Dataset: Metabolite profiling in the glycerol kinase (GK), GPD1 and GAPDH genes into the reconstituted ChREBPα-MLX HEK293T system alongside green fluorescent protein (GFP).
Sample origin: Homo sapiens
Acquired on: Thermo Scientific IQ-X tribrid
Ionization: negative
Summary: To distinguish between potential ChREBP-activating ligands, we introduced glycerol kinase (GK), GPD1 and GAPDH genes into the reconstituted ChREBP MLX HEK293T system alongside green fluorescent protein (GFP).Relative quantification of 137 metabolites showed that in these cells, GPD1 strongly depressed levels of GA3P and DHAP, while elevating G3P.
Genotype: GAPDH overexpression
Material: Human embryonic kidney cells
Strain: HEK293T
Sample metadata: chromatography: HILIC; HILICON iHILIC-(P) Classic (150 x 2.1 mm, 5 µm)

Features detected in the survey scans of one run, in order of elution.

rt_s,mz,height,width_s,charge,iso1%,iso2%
628,84.748,1.4e4,11,-,-,-
628,700.962,1.4e4,11,-,-,-
630,398.955,2.2e4,16,-,-,-
630,519.932,1.6e4,9,-,-,-
630,110.036,1.4e4,13,-,-,-
632,304.941,3.2e4,13,-,-,-
632,247.963,2.3e4,6,-,-,-
632,149.987,2.2e4,6,-,-,-
632,264.952,1.9e4,9,-,-,-
632,96.971,1.7e4,19,-,-,-
632,196.895,1.4e4,13,-,-,-
633,126.056,1.5e5,11,1,6,-
633,82.066,5.4e4,9,-,-,-
633,100.040,4.1e4,44,-,-,-
633,230.013,3.6e4,9,-,-,-
633,170.046,3.4e4,13,1,10,-
633,160.044,2.8e4,11,-,-,-
633,96.960,2.5e4,19,-,-,-
635,83.025,1.7e4,6,-,-,-
636,90.028,1.0e5,14,-,-,-
638,116.960,1.5e5,14,-,-,-
638,210.540,2.2e4,8,-,-,-
639,147.030,9.4e4,11,1,6,-
639,183.996,4.5e4,10,-,-,-
639,406.955,1.6e4,10,-,-,-
641,134.895,7.8e4,19,-,-,-
641,123.902,3.5e4,43,-,-,-
641,136.892,2.5e4,17,-,-,-
643,116.960,1.7e5,6,-,-,-
643,129.019,1.4e5,14,-,-,-
643,294.993,6.6e4,25,-,-,-
644,96.977,2.8e4,29,-,-,-
644,372.970,1.7e4,24,-,-,-
644,89.020,1.5e4,10,-,-,-
646,133.014,1.4e5,13,1,4,-
646,115.004,4.9e4,16,-,-,-
646,616.982,3.8e4,10,1,23,11
646,113.024,3.3e4,22,-,-,-
646,601.008,1.6e4,10,-,-,-
646,289.010,1.6e4,8,-,-,-
646,654.938,1.6e4,8,-,-,-
646,638.964,1.3e4,8,-,-,-
647,237.007,1.6e5,8,1,7,4
647,116.928,9.6e4,19,-,-,-
647,191.011,2.7e4,6,-,-,-
647,97.029,2.5e4,67,-,-,-
647,272.883,2.4e4,16,-,-,-
647,120.996,1.8e4,8,-,-,-
647,176.843,1.7e4,21,-,-,-
649,194.906,1.5e5,17,-,-,-
649,101.024,1.1e5,22,-,-,-
649,131.994,2.3e4,10,-,-,-
649,178.843,1.2e4,21,-,-,-
651,98.967,1.0e5,41,-,-,-
651,404.131,2.2e4,8,-,-,-
651,87.045,2.2e4,258,-,-,-
651,226.980,1.6e4,10,-,-,-
652,233.030,3.6e4,8,-,-,-
652,145.014,3.6e4,8,-,-,-
652,143.035,3.0e4,99,-,-,-
652,390.115,2.1e4,10,-,-,-
652,272.992,1.8e4,11,-,-,-
652,206.997,1.4e4,6,-,-,-
652,429.020,1.3e4,10,-,-,-
654,143.915,2.7e4,11,-,-,-
654,132.030,2.6e4,10,-,-,-
654,175.036,2.3e4,8,-,-,-
654,575.902,2.3e4,8,-,-,-
654,482.038,1.3e4,8,-,-,-
655,388.944,5.9e4,8,1,5,-
655,125.024,3.5e4,78,-,-,-
655,272.472,3.2e4,8,-,-,-
655,916.211,2.8e4,8,1,49,29
655,457.602,2.2e4,8,2,48,-
655,89.021,1.8e4,13,-,-,-
655,641.929,1.3e4,8,-,-,-
657,442.016,7.3e4,10,1,11,-
657,532.967,5.1e4,8,2,43,-
657,559.937,5.0e4,10,1,10,-
657,581.908,3.3e4,10,1,25,25
657,74.994,2.9e4,19,-,-,-
657,551.945,1.8e4,10,-,-,-
657,603.973,1.5e4,8,-,-,-
657,565.934,1.5e4,8,1,20,-
657,376.099,1.4e4,10,-,-,-
657,463.986,1.3e4,8,-,-,-
659,83.025,3.7e4,14,-,-,-
660,76.988,6.6e4,14,-,-,-
660,106.041,3.4e4,13,-,-,-
660,122.036,1.4e4,19,-,-,-
662,129.019,3.1e4,6,-,-,-
662,362.084,2.3e4,6,-,-,-
662,174.041,2.3e4,6,-,-,-
662,103.999,2.2e4,63,-,-,-
663,445.967,3.0e4,8,-,-,-
665,201.135,4.2e4,11,-,-,-
665,197.097,1.5e4,55,-,-,-
665,116.900,1.3e4,50,-,-,-
666,116.928,1.4e5,29,-,-,-
666,101.024,1.1e5,46,-,-,-
